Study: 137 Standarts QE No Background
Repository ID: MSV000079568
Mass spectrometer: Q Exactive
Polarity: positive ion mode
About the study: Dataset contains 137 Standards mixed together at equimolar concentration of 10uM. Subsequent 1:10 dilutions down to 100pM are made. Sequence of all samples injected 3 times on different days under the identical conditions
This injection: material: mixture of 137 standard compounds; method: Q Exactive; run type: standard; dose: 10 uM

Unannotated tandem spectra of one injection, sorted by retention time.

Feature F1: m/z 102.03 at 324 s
ProductMz:
79.0184 84.0532 85.0289 88.0005 88.0235
INTENSITY:
1.00 0.06 0.04 0.17 0.23

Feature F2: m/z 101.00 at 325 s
ProductMz:
77.9967 82.0114 83.0497 86.0041 87.0019 89.0027 95.0093 96.0071 98.0078 101.0035
INTENSITY:
0.04 0.22 1.00 0.13 0.18 0.05 0.05 0.14 0.05 0.18

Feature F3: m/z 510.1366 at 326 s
ProductMz:
114.0374 122.0966 128.0529 142.0317 160.0426 172.0424 174.0577 203.0812 211.0894 213.1055 227.0472 239.0849 257.0951 262.0898 301.0672 315.0833 323.1067 351.1020
INTENSITY:
1.00 0.08 0.14 0.10 0.82 0.07 0.09 0.08 0.21 0.37 0.11 0.26 0.25 0.08 0.07 0.14 0.08 0.17

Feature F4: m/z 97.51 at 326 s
ProductMz:
76.9988 79.0218 86.0041 95.0093
INTENSITY:
0.48 0.09 1.00 0.22

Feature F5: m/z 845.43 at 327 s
ProductMz:
93.0703 95.0495 95.0860 105.0701 107.0858 109.0652 112.1124 121.0648 123.0806 133.1014 135.0804 149.0596 161.0960 177.0907 422.1946 571.2574 753.3837 813.4063
INTENSITY:
0.32 0.19 0.17 0.27 0.30 0.16 1.00 0.35 0.24 0.23 0.22 0.65 0.49 0.25 0.16 0.17 0.32 0.49

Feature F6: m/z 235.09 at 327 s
ProductMz:
109.1013 123.0554 133.1007 179.1069 208.0059 217.1948 220.0953
INTENSITY:
0.07 0.21 0.04 0.14 0.04 0.15 1.00

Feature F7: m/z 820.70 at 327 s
ProductMz:
309.9495 323.9630 349.9663 350.9744 379.9527 450.8678 478.8627 576.7676 604.7828 633.7606 731.5651 731.6873
INTENSITY:
0.04 0.11 0.04 0.24 0.28 0.03 0.03 0.03 0.34 0.14 0.05 1.00

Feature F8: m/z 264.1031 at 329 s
ProductMz:
123.0243 165.0709 264.1026
INTENSITY:
0.09 1.00 0.94

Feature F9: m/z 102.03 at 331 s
ProductMz:
79.0184 83.0102 84.0529 88.0005 88.0238 97.0060
INTENSITY:
1.00 0.03 0.10 0.18 0.29 0.04

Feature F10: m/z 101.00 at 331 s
ProductMz:
77.9970 82.0116 83.0497 86.0041 87.0018 96.0071 101.0035
INTENSITY:
0.05 0.20 1.00 0.12 0.22 0.12 0.14

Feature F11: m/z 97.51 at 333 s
ProductMz:
76.9988 77.9886 79.0217 86.0040 95.0092
INTENSITY:
0.42 0.03 0.10 1.00 0.25

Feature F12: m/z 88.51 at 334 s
ProductMz:
76.9988 77.9883 79.0218 86.0040
INTENSITY:
0.54 0.04 0.10 1.00

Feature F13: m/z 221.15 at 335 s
ProductMz:
93.0703 107.0860 135.1169 145.1011 163.1116 191.0576 203.1427 221.1532
INTENSITY:
0.03 0.03 0.04 0.12 1.00 0.04 0.03 0.16

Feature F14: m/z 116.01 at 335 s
ProductMz:
75.0267 76.9989 77.0888 82.9940 86.0041 88.0764 92.9486 93.0371 95.0094 98.0686
INTENSITY:
1.00 0.08 0.05 0.05 0.25 0.13 0.09 0.97 0.08 0.09

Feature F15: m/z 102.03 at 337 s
ProductMz:
79.0185 83.0099 84.0532 88.0006 88.0236 97.0056
INTENSITY:
1.00 0.03 0.04 0.11 0.33 0.03

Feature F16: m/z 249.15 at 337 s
ProductMz:
105.0702 107.0858 119.0857 123.0806 133.1011 145.1011 149.0959 161.0960 161.1324 163.1116 173.0960 185.1324 189.1272 191.1065 203.1429 213.1271 231.1378 249.1482
INTENSITY:
0.22 0.32 0.23 0.21 0.27 0.65 0.21 0.39 0.22 0.41 0.65 0.26 0.40 0.96 0.43 0.27 0.59 1.00

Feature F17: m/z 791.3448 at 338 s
ProductMz:
141.0157 163.1116 221.1531 243.1352 261.1458 289.1407 361.1620 407.1674
INTENSITY:
0.10 0.18 0.04 0.09 1.00 0.13 0.05 0.04

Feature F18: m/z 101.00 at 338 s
ProductMz:
76.9986 77.9969 82.0117 83.0497 86.0038 87.0019 89.0024 101.0034
INTENSITY:
0.05 0.03 0.07 1.00 0.03 0.14 0.06 0.07

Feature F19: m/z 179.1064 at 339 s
ProductMz:
81.0704 93.0703 95.0860 105.0701 107.0857 109.0650 109.1014 119.0856 121.0651 121.1012 123.0805 123.1169 133.1012 143.0853 151.1116 161.0960 161.1324 179.1066
INTENSITY:
0.19 0.15 0.10 0.12 0.12 0.29 0.13 0.10 0.12 0.10 0.56 0.14 0.27 0.10 0.41 0.24 0.11 1.00

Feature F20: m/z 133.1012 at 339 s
ProductMz:
79.0547 88.0220 91.0547 105.0702 131.0854 133.1011
INTENSITY:
0.02 0.11 0.21 0.72 0.07 1.00

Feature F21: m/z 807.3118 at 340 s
ProductMz:
122.0966 145.1014 163.1116 225.0797 237.0796 243.0902 253.0747 255.0904 277.1108 295.1214 305.1059 313.1315 323.1163 341.1272
INTENSITY:
0.03 0.03 0.11 0.68 0.09 0.63 0.03 0.11 0.53 1.00 0.16 0.08 0.93 0.05

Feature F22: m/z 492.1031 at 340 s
ProductMz:
201.0909 246.9247 421.0292
INTENSITY:
0.19 1.00 0.95

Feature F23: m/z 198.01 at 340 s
ProductMz:
110.9755 128.9858 156.9807 157.0696 174.9913 193.0019
INTENSITY:
0.03 0.04 0.27 0.06 1.00 0.43

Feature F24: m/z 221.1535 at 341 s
ProductMz:
135.1169 145.1010 163.1116 203.1430 221.1534
INTENSITY:
0.04 0.13 1.00 0.04 0.12

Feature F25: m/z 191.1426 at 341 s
ProductMz:
93.0702 105.0701 107.0857 119.0856 121.0649 121.1013 131.0855 133.0650 133.1011 135.0804 145.1011 147.1167 149.0959 149.1323 163.1117 173.0961 173.1324 191.1428
INTENSITY:
0.08 0.18 0.10 0.06 0.08 0.09 0.23 0.07 1.00 0.11 0.30 0.08 0.20 0.26 0.11 0.25 0.30 0.22

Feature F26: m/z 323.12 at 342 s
ProductMz:
207.0695 225.0797 237.0793 243.0901 255.0908 277.0105 277.1103 295.1214 305.0046 305.1060 323.1167
INTENSITY:
0.05 1.00 0.16 0.88 0.14 0.23 0.27 0.41 0.11 0.05 0.14

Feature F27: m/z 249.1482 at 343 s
ProductMz:
81.0705 93.0703 105.0701 107.0858 133.1010 145.1012 147.1169 149.0960 161.0960 163.1115 173.0959 185.1322 189.1272 191.1065 203.1431 213.1270 231.1376 249.1481
INTENSITY:
0.19 0.21 0.25 0.27 0.21 0.59 0.21 0.26 0.33 0.46 0.66 0.25 0.44 0.91 0.48 0.28 0.61 1.00

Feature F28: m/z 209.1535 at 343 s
ProductMz:
85.0653 93.0703 95.0859 105.0702 107.0859 109.0650 109.1014 121.1013 131.0855 133.1012 145.1013 147.1169 149.0959 149.1325 151.1117 173.1325 191.1430 209.1537
INTENSITY:
0.34 0.17 0.11 0.13 0.29 0.18 0.43 0.19 0.25 1.00 0.17 0.08 0.16 0.32 0.68 0.57 0.31 0.35

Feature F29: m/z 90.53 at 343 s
ProductMz:
79.0184 88.0048 88.0238
INTENSITY:
0.96 1.00 0.31

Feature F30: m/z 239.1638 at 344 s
ProductMz:
121.1011 145.1010 163.1116 174.9916 193.0018 203.1430 221.1534 239.1642
INTENSITY:
0.04 0.12 1.00 0.06 0.03 0.04 0.18 0.04

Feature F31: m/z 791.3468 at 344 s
ProductMz:
122.0966 141.0157 163.1116 243.1356 261.1458 289.1403 350.0857 361.1624 407.1682
INTENSITY:
0.05 0.10 0.17 0.09 1.00 0.11 0.03 0.06 0.04

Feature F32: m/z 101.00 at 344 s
ProductMz:
76.9985 82.0115 83.0496 86.0041 87.0019 89.0025 96.0063 101.0035
INTENSITY:
0.03 0.24 1.00 0.13 0.19 0.06 0.03 0.15

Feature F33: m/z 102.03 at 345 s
ProductMz:
79.0184 88.0007 88.0237
INTENSITY:
1.00 0.10 0.32

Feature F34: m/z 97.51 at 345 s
ProductMz:
76.9989 79.0217 86.0040 95.0092
INTENSITY:
0.43 0.09 1.00 0.26

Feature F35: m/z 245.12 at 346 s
ProductMz:
85.9893 99.0921 113.9639 114.1155 169.0969 184.9761 215.9458 231.1023 245.1174
INTENSITY:
0.04 0.55 0.07 0.10 0.26 0.06 0.04 0.17 1.00

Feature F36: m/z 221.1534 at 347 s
ProductMz:
107.0859 135.1167 145.1011 163.1116 203.1429 221.1535
INTENSITY:
0.03 0.04 0.13 1.00 0.04 0.15

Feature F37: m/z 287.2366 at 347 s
ProductMz:
95.0859 109.1015 121.1012 133.1013 135.1171 145.1013 147.1168 153.1386 159.1168 161.1325 173.1320 187.1482 199.1479 213.1637 227.1793 229.1952 269.2261 287.2358
INTENSITY:
0.10 0.08 0.09 0.18 0.22 0.08 0.33 0.08 0.38 0.16 0.13 0.18 0.08 0.34 0.13 0.26 1.00 0.16

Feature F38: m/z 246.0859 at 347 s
ProductMz:
97.9916 98.9755 99.0924 100.9912 113.9638 139.0677 143.0016 144.9815 171.0139 194.1635 222.0704 224.0868 235.0791 236.0861
INTENSITY:
1.00 0.22 0.27 0.68 0.23 0.18 0.19 0.22 0.23 0.17 0.21 0.77 0.21 0.34

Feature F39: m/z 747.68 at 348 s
ProductMz:
232.9470 322.9560 323.9636 345.8347 366.9689 448.8526 450.8661 576.7650 620.7765
INTENSITY:
0.08 0.96 0.23 0.06 0.08 0.15 0.05 1.00 0.07

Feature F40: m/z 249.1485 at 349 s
ProductMz:
105.0701 107.0858 119.0857 123.0806 133.1013 145.1010 149.0959 161.0959 163.1116 171.1168 173.0962 185.1325 189.1273 191.1066 203.1432 213.1274 231.1377 249.1480
INTENSITY:
0.20 0.28 0.22 0.26 0.25 0.56 0.23 0.57 0.40 0.24 0.73 0.26 0.32 0.91 0.49 0.24 0.53 1.00

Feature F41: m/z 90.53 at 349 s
ProductMz:
79.0184 86.0041 88.0047 88.0237
INTENSITY:
0.61 0.06 1.00 0.27

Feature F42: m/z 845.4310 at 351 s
ProductMz:
93.0703 95.0496 95.0859 107.0858 109.0650 109.1014 121.1013 123.0805 135.0803 145.1010 147.1165 151.0752 155.1541 161.0959 163.1116 179.1065 191.1065 434.1731
INTENSITY:
0.19 0.16 0.56 0.47 0.24 0.17 0.20 0.64 0.27 0.29 0.21 1.00 0.21 0.26 0.63 0.21 0.24 0.23

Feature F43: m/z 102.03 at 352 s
ProductMz:
79.0184 84.0446 84.0531 88.0005 88.0236 97.0056
INTENSITY:
1.00 0.03 0.06 0.04 0.28 0.04

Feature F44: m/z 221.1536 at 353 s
ProductMz:
93.0702 105.0701 107.0857 119.0857 121.1012 133.1013 135.1169 145.1011 151.0752 161.1324 163.1117 165.0907 175.1479 179.1429 203.1429 221.1535
INTENSITY:
0.02 0.03 0.04 0.05 0.03 0.07 0.04 0.11 0.05 0.31 0.80 0.03 0.05 0.03 0.06 1.00

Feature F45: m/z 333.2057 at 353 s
ProductMz:
93.0703 95.0496 95.0859 97.0652 107.0858 109.0651 109.1015 111.0808 121.0650 121.1012 123.0806 137.0961 145.1010 151.0752 161.0961 163.1115 173.1326 191.1066
INTENSITY:
0.30 0.21 0.68 0.24 0.77 0.34 1.00 0.25 0.22 0.25 0.73 0.32 0.27 0.97 0.40 0.71 0.23 0.26

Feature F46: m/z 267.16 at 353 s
ProductMz:
105.0702 107.0859 119.0857 131.0854 133.1014 145.1010 147.1166 149.0960 161.1327 163.1116 173.0960 181.1183 189.1272 191.1061 203.1430 207.1375 231.1375 246.0754
INTENSITY:
0.43 0.51 0.33 0.41 0.38 1.00 0.32 0.49 0.35 0.81 0.52 0.47 0.36 0.58 0.75 0.34 0.42 0.56

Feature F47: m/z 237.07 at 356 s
ProductMz:
198.0564 216.0448
INTENSITY:
0.16 1.00

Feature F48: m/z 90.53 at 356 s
ProductMz:
79.0185 84.9464 86.0042 87.0046 88.0048 88.0238
INTENSITY:
0.70 0.05 0.03 0.03 1.00 0.19

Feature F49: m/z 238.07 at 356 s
ProductMz:
198.0563 199.0559 216.0448 217.0434
INTENSITY:
0.09 0.09 0.03 1.00

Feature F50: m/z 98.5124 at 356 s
ProductMz:
76.9989 77.9994 81.0704 86.0041 87.0046 90.9479 95.0091 96.0097
INTENSITY:
0.19 0.23 0.24 0.40 1.00 0.11 0.13 0.07

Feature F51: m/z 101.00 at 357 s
ProductMz:
76.9988 77.9970 82.0116 83.0497 86.0040 87.0020 89.0022 101.0036
INTENSITY:
0.03 0.03 0.12 1.00 0.04 0.13 0.05 0.14

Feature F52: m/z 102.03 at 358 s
ProductMz:
79.0184 83.0101 84.0528 88.0236
INTENSITY:
1.00 0.03 0.06 0.25

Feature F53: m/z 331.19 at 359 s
ProductMz:
95.0859 98.0968 109.1015 123.0806 127.1118 135.0809 137.0954 151.0752 161.1323 233.1523 234.1610 271.1688
INTENSITY:
0.14 0.07 1.00 0.04 0.16 0.05 0.11 0.11 0.16 0.11 0.10 0.11

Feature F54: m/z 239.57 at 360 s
ProductMz:
143.0598 199.0551 200.0600 211.0317 218.0423
INTENSITY:
0.03 0.18 0.10 0.03 1.00

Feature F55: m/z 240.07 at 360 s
ProductMz:
95.0861 199.0545 200.0606 211.0318 218.0423 219.0453
INTENSITY:
0.07 0.07 0.73 0.26 0.43 1.00

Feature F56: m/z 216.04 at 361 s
ProductMz:
143.0600 198.0564
INTENSITY:
0.15 1.00

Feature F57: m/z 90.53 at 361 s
ProductMz:
79.0185 84.9463 86.0042 88.0048 88.0236 88.0419
INTENSITY:
0.67 0.05 0.04 1.00 0.14 0.04

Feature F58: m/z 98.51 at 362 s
ProductMz:
76.9989 77.9995 79.0547 81.0705 86.0041 87.0046 90.9483 95.0092 96.0095
INTENSITY:
0.20 0.19 0.05 0.23 0.39 1.00 0.08 0.11 0.06

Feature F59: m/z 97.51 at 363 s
ProductMz:
76.9988 79.0217 79.0549 86.0039 95.0093
INTENSITY:
0.43 0.10 0.06 1.00 0.30

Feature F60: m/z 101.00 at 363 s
ProductMz:
77.9970 82.0114 83.0497 86.0039 87.0019 89.0025 90.0237 96.0072 101.0034
INTENSITY:
0.03 0.17 1.00 0.03 0.13 0.08 0.03 0.03 0.17

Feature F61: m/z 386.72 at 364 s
ProductMz:
89.0391 117.0333 130.0294 131.0492 132.0527 145.0399 159.0549 190.1224 204.1252 306.1308 307.1378 310.1297 315.1289 320.1384 336.1534 336.6549 345.1577 345.6591
INTENSITY:
0.31 0.41 0.07 1.00 0.16 0.61 0.15 0.06 0.09 0.09 0.06 0.08 0.28 0.39 0.22 0.08 0.94 0.53

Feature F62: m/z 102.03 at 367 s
ProductMz:
79.0184 83.0101 84.0530 88.0005 88.0237
INTENSITY:
1.00 0.06 0.12 0.06 0.24

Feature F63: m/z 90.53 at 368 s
ProductMz:
79.0185 84.9460 87.0042 88.0048
INTENSITY:
0.45 0.05 0.04 1.00

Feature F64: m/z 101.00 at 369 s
ProductMz:
82.0117 83.0497 87.0019 89.0026 101.0036
INTENSITY:
0.11 1.00 0.09 0.09 0.10

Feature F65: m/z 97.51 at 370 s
ProductMz:
76.9988 79.0219 79.0550 86.0037 95.0092
INTENSITY:
0.67 0.07 0.08 1.00 0.45

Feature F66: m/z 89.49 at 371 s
ProductMz:
77.9993 87.0046
INTENSITY:
0.19 1.00

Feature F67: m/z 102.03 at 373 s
ProductMz:
79.0185 84.0531 88.0238
INTENSITY:
1.00 0.13 0.26

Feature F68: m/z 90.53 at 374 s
ProductMz:
79.0185 87.0044 88.0048 88.0237
INTENSITY:
0.48 0.03 1.00 0.13

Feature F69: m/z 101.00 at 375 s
ProductMz:
77.9966 82.0116 83.0497 86.0040 87.0015 98.0079 101.0034
INTENSITY:
0.04 0.11 1.00 0.06 0.04 0.05 0.12

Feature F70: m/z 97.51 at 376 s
ProductMz:
76.9988 79.0219 79.0549 86.0039 95.0091
INTENSITY:
0.57 0.10 0.08 1.00 0.21

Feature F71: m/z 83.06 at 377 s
ProductMz:
80.0351 83.0609
INTENSITY:
0.04 1.00

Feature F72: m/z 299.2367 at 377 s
ProductMz:
85.0653 131.0856 133.1011 135.1167 147.1167 149.1324 157.1011 159.1167 161.1323 171.1165 175.1479 185.1323 189.1272 199.1481 211.1478 225.1636 281.2260 299.2365
INTENSITY:
0.28 0.15 0.16 0.17 0.21 0.22 0.16 0.32 0.50 0.16 0.20 0.17 0.17 0.16 0.17 0.17 1.00 0.44

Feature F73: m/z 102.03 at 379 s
ProductMz:
79.0184 84.0531 88.0005 88.0236
INTENSITY:
1.00 0.06 0.10 0.24

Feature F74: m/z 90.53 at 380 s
ProductMz:
79.0185 84.9462 88.0047 88.0236
INTENSITY:
0.39 0.04 1.00 0.13
